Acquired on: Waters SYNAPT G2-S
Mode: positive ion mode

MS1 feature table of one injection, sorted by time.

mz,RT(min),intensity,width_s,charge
387.161,6.24,2.5e3,24,-
360.184,6.24,1.9e3,46,-
273.148,6.24,1.3e3,41,-
221.154,6.30,3.8e3,63,-
114.067,6.30,3.6e3,38,-
187.148,6.30,3.4e3,74,-
527.245,6.30,3.1e3,38,-
205.159,6.30,2.8e3,58,-
239.164,6.30,2.6e3,70,-
127.055,6.30,2.4e3,38,-
447.162,6.30,2.3e3,29,-
215.143,6.30,2.2e3,45,-
103.055,6.30,2.1e3,24,-
397.255,6.30,1.9e3,34,-
379.173,6.30,1.1e3,26,-
549.231,6.30,1.1e3,24,-
153.069,6.36,4.9e3,50,-
299.201,6.36,4.5e3,29,-
185.133,6.36,4.5e3,16,-
269.190,6.36,4.3e3,16,-
493.167,6.36,4.1e3,33,-
362.201,6.36,3.8e3,34,-
503.224,6.36,3.5e3,34,-
217.123,6.36,3.5e3,38,-
317.211,6.36,3.5e3,43,-
397.147,6.36,3.4e3,24,-
451.157,6.36,3.1e3,36,-
415.191,6.36,3.0e3,21,-
495.218,6.36,3.0e3,24,-
281.136,6.36,3.0e3,29,-
318.210,6.36,2.8e3,24,-
325.199,6.36,2.4e3,16,-
137.096,6.36,2.4e3,26,-
195.138,6.36,2.2e3,82,-
409.183,6.36,2.1e3,33,-
515.210,6.36,1.9e3,34,-
381.189,6.36,1.8e3,41,-
251.179,6.36,1.8e3,29,-
363.178,6.36,1.8e3,53,-
473.176,6.36,1.2e3,29,-
293.211,6.36,1.1e3,29,-
389.120,6.44,4.1e3,29,-
151.112,6.44,3.8e3,33,-
333.244,6.44,2.7e3,38,-
429.150,6.44,2.4e3,41,-
249.185,6.44,2.3e3,53,-
273.184,6.44,2.1e3,38,-
189.128,6.44,1.5e3,84,-
291.195,6.44,1.2e3,67,-
565.367,6.44,1.1e3,46,-
217.159,6.50,4.9e3,41,-
181.086,6.50,4.8e3,26,-
263.127,6.50,4.2e3,34,-
441.172,6.50,3.9e3,26,-
411.235,6.50,2.5e3,29,-
305.174,6.50,2.3e3,55,-
275.200,6.50,1.7e3,58,-
236.169,6.50,1.5e3,63,-
335.221,6.50,1.2e3,70,-
525.230,6.50,1.0e3,75,-
219.175,6.58,4.6e3,17,-
295.151,6.58,4.3e3,41,-
197.081,6.58,3.9e3,26,-
297.182,6.58,3.6e3,17,-
233.117,6.58,3.2e3,41,-
395.205,6.58,2.6e3,36,-
249.148,6.58,2.5e3,46,-
259.169,6.58,1.7e3,24,-
191.144,6.58,1.5e3,75,-
243.138,6.58,1.2e3,41,-
275.163,6.64,5.1e3,34,-
107.086,6.64,3.7e3,70,-
344.189,6.64,3.4e3,33,-
261.147,6.64,2.9e3,36,-
247.169,6.64,2.7e3,63,-
109.102,6.64,2.6e3,58,-
337.163,6.64,2.3e3,50,-
355.136,6.64,2.2e3,29,-
395.241,6.64,2.1e3,84,-
163.112,6.64,2.0e3,55,-
319.189,6.64,1.7e3,58,-
397.309,6.64,1.4e3,33,-
121.065,6.64,1.0e3,21,-
339.177,6.72,3.5e3,36,-
223.169,6.72,2.8e3,53,-
375.178,6.72,2.6e3,24,-
277.215,6.72,2.6e3,36,-
551.281,6.72,2.3e3,21,-
375.214,6.72,2.0e3,45,-
547.360,6.72,1.6e3,50,-
333.205,6.72,1.3e3,50,-
483.218,6.78,4.8e3,21,-
373.198,6.78,4.5e3,16,-
189.164,6.78,4.5e3,29,-
481.204,6.78,3.7e3,45,-
213.146,6.78,3.7e3,12,-
207.175,6.78,3.4e3,33,-
307.189,6.78,3.3e3,21,-
277.178,6.78,3.2e3,21,-
318.173,6.78,2.8e3,21,-
407.204,6.78,2.4e3,50,-
261.184,6.78,2.1e3,38,-
315.195,6.78,1.7e3,41,-
551.245,6.78,1.4e3,67,-
563.352,6.84,3.9e3,53,-
353.193,6.84,3.8e3,24,-
342.173,6.84,3.6e3,21,-
175.148,6.84,2.4e3,84,-
545.340,6.84,1.8e3,24,-
335.184,6.84,1.6e3,33,-
377.193,6.84,1.5e3,67,-
243.210,6.84,9.1e2,41,-
229.195,6.84,8.7e2,54,-
349.198,6.92,4.6e3,17,-
465.208,6.92,4.6e3,29,-
425.214,6.92,4.4e3,17,-
409.219,6.92,4.2e3,58,-
321.168,6.92,4.1e3,53,-
251.201,6.92,4.0e3,22,-
553.261,6.92,3.4e3,58,-
393.224,6.92,3.2e3,62,-
149.133,6.92,2.4e3,62,-
331.115,6.92,2.4e3,29,-
463.194,6.92,2.2e3,24,-
509.235,6.92,2.0e3,53,-
419.240,6.92,1.9e3,45,-
347.184,6.92,1.8e3,53,-
163.149,6.92,1.7e3,66,-
421.220,6.92,1.7e3,50,-
363.213,6.92,1.0e3,29,-
429.244,6.92,9.2e2,38,-
137.097,6.92,8.1e2,21,-
405.262,6.99,4.7e3,24,-
321.258,6.99,4.5e3,24,-
382.259,6.99,3.6e3,36,-
261.110,6.99,3.4e3,26,-
417.225,6.99,1.6e3,45,-
533.235,6.99,1.6e3,29,-
367.209,6.99,1.6e3,79,-
229.159,6.99,1.4e3,83,-
541.296,6.99,1.3e3,34,-
265.179,7.07,4.2e3,29,-
523.250,7.07,4.0e3,21,-
213.164,7.07,3.5e3,29,-
567.277,7.07,3.2e3,26,-
379.210,7.07,2.0e3,21,-
231.175,7.07,1.9e3,66,-
247.133,7.07,1.9e3,29,-
217.121,7.07,1.7e3,34,-
232.997,7.07,1.2e3,50,-
511.251,7.13,5.0e3,45,-
377.230,7.13,3.3e3,29,-
483.253,7.13,2.0e3,24,-
435.236,7.13,1.0e3,38,-
325.216,7.13,8.5e2,24,-
231.138,7.21,3.0e3,71,-
245.153,7.21,2.8e3,34,-
383.168,7.21,2.5e3,21,-
436.081,7.21,2.4e3,17,-
219.069,7.21,1.5e3,17,-
260.095,7.27,2.8e3,21,-
439.089,7.27,2.3e3,21,-
557.305,7.27,1.0e3,21,-
202.057,7.27,9.9e2,21,-
491.226,7.27,8.9e2,29,-
251.102,7.33,2.1e3,33,-
140.069,7.33,1.2e3,81,-
335.185,7.33,6.2e2,20,-
495.255,7.41,3.6e3,20,-
493.240,7.41,1.5e3,17,-
204.183,7.41,7.7e2,17,-
559.246,7.41,6.3e2,29,-
515.225,7.41,5.6e2,17,-
633.360,7.41,3.9e2,25,-
167.086,7.47,4.8e3,17,-
519.255,7.47,4.3e3,17,-
419.203,7.47,4.2e3,25,-
464.281,7.47,1.9e3,28,1
303.231,7.47,1.8e3,46,-
459.196,7.47,1.8e3,32,-
301.179,7.47,1.6e3,24,-
517.238,7.47,1.2e3,32,-
507.255,7.47,6.8e2,32,-
361.199,7.47,6.2e2,17,-
504.275,7.47,5.8e2,33,-
245.115,7.47,4.7e2,28,-
177.164,7.47,4.3e2,28,-
356.280,7.55,2.4e3,17,-
399.326,7.55,2.4e3,17,-
471.256,7.55,1.0e3,37,-
505.277,7.55,9.8e2,21,-
495.294,7.55,6.8e2,28,-
143.959,7.55,5.2e2,33,-
317.210,7.55,5.2e2,28,-
493.276,7.61,4.8e3,23,1
537.303,7.61,4.4e3,12,-
449.251,7.61,3.8e3,17,-
287.201,7.61,2.0e3,17,-
217.034,7.61,1.2e3,20,-
235.206,7.61,7.9e2,23,-
